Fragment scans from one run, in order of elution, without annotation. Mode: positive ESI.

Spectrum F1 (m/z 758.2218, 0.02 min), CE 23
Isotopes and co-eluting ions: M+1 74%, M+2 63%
221.0847	15
225.0434	15
239.0950	20
281.0512	35
299.0617	100
355.0701	46
359.0288	36
415.0364	42
429.0887	62
503.1071	56

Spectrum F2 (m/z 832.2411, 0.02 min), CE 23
149.9937	10
221.0851	13
239.0955	14
281.0518	13
299.0617	33
313.8671	9
355.0699	100
359.0281	13
415.0383	10
429.0895	24

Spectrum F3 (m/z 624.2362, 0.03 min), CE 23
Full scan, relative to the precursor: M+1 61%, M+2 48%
66.0533	72
77.2426	82
82.8168	74
88.4445	94
91.6254	75
101.3166	81
123.8660	73
180.7009	92
239.0956	100

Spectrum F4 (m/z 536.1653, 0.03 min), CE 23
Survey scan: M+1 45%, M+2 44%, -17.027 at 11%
61.0863	39
265.2224	32
281.0511	55
299.0623	100
318.2953	34
415.0373	54
503.1040	39

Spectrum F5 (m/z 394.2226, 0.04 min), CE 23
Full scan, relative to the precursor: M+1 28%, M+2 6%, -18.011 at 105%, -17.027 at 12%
69.9596	99
103.0658	87
204.8610	100
207.2588	89
213.1191	98
263.9001	95
329.0372	93
346.7851	90

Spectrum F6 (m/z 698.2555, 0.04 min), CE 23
80.9479	39
177.0392	36
221.0840	43
239.0937	76
295.1028	94
369.1212	100
496.3883	39
511.4424	40
527.7405	42
620.8575	38

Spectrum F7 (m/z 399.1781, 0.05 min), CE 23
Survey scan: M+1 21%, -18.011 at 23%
65.9116	3
245.0872	3
250.0212	3
251.1879	3
295.6792	3
399.1778	100

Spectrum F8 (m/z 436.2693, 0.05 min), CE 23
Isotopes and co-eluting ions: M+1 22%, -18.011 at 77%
51.0441	84
76.8812	77
216.0226	100
302.9691	90
428.4962	84

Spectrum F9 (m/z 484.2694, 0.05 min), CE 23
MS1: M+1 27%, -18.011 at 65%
62.9245	40
80.9576	48
90.1098	42
119.9695	43
130.8774	43
178.1203	44
192.9469	41
242.0585	42
340.6841	44
484.2754	100

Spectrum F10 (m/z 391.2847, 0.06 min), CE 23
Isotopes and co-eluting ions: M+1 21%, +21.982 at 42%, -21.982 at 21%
65.9738	90
72.0929	69
88.9780	81
113.1034	65
127.8812	74
153.1773	67
222.8315	100
329.7859	72

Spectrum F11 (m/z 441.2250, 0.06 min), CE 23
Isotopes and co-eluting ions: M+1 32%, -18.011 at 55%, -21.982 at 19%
50.0019	5
56.0417	6
111.9555	5
114.1051	5
176.1777	6
188.8469	5
253.7789	5
273.1362	6
330.0647	6
441.2247	100

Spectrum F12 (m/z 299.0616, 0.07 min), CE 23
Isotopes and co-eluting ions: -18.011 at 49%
64.0253	65
65.9920	56
82.0953	60
96.9161	54
133.9066	61
142.1737	72
162.1218	71
225.1273	100
271.7312	63
299.0627	87

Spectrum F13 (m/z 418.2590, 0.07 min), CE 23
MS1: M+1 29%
73.4351	83
82.1934	96
84.4852	80
84.5651	80
97.4613	100
100.2738	85
109.9681	78
134.3077	83
148.1742	85
208.8130	92

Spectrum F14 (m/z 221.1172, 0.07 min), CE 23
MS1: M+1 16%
90.9767	20
221.1173	100

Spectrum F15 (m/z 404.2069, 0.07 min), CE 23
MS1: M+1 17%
81.0181	81
88.9781	83
123.0431	84
180.9152	100
261.2938	80

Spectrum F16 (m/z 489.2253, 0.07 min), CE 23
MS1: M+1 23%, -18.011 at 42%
68.0520	11
151.9992	9
188.1149	10
202.0654	18
406.3575	11
416.1177	10
489.2251	100

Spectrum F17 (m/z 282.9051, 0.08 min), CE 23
57.3240	72
59.3200	74
74.0603	79
118.8039	100
178.4284	84

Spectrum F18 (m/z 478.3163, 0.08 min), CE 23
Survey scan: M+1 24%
52.7855	90
61.2470	90
63.4845	88
74.1834	87
105.9728	93
138.8936	97
189.5249	88
434.1322	100

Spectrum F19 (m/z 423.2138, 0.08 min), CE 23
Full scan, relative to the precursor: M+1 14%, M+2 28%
50.9127	10
69.9245	10
109.0841	9
274.2281	10
326.3306	11
423.2134	100

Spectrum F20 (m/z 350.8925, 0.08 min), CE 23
75.0393	47
90.9766	100
145.0046	52
171.0067	47
234.0815	49
242.1013	47
280.7693	43
282.9042	92
332.7719	46
340.9847	43

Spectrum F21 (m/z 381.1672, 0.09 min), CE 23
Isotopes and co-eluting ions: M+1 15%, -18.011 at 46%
103.9253	6
151.9659	6
221.0928	8
345.2121	8
346.3561	6
381.1670	100

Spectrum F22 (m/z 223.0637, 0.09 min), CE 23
67.9121	15
104.0629	14
139.0789	13
223.0636	100

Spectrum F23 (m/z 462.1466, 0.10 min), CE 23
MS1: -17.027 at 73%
57.3351	88
77.1154	89
77.4269	83
86.0662	100
122.7775	91
126.3183	85
136.6423	95
141.8517	95
149.8022	96
230.5709	96

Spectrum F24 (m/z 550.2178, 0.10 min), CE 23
138.8293	88
212.9292	81
394.3634	82
505.2503	86
506.9361	91
514.8654	100

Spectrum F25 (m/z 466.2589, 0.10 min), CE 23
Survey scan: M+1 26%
50.4617	79
76.6915	88
91.1071	93
108.9002	96
121.9064	83
147.7165	90
267.5192	100
405.5747	95

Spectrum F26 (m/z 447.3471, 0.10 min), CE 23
61.0425	62
66.9706	57
84.1075	56
126.8766	65
209.1287	65
247.2832	60
357.3773	55
357.8288	58
429.1453	100

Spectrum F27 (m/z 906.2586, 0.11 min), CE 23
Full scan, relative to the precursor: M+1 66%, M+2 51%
144.1470	20
187.8689	22
203.0852	100
289.2698	22
355.0704	42
371.9652	20
429.0888	45
589.5149	22
627.7408	22
827.9677	27

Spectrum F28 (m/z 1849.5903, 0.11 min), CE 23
159.4199	87
183.5229	93
184.7676	93
191.9602	84
355.3373	100
963.9072	95
1251.4873	97

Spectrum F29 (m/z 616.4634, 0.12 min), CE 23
72.8368	100
82.9290	87
89.0594	94
174.7811	94
221.6101	94
242.7992	95

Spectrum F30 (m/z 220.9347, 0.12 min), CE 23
60.9120	27
72.0360	28
90.9767	100
165.0546	30
195.2494	29

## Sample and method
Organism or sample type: Homo sapiens
Instrument: Thermo Orbitrap Exploris 240
Run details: strain: HFF-hTERT fibroblasts; material: cultured fibroblast cells; time: 72 hours post infection; treatment: mock infection; sample source: Primary human fibroblast cells (HFF)
Project: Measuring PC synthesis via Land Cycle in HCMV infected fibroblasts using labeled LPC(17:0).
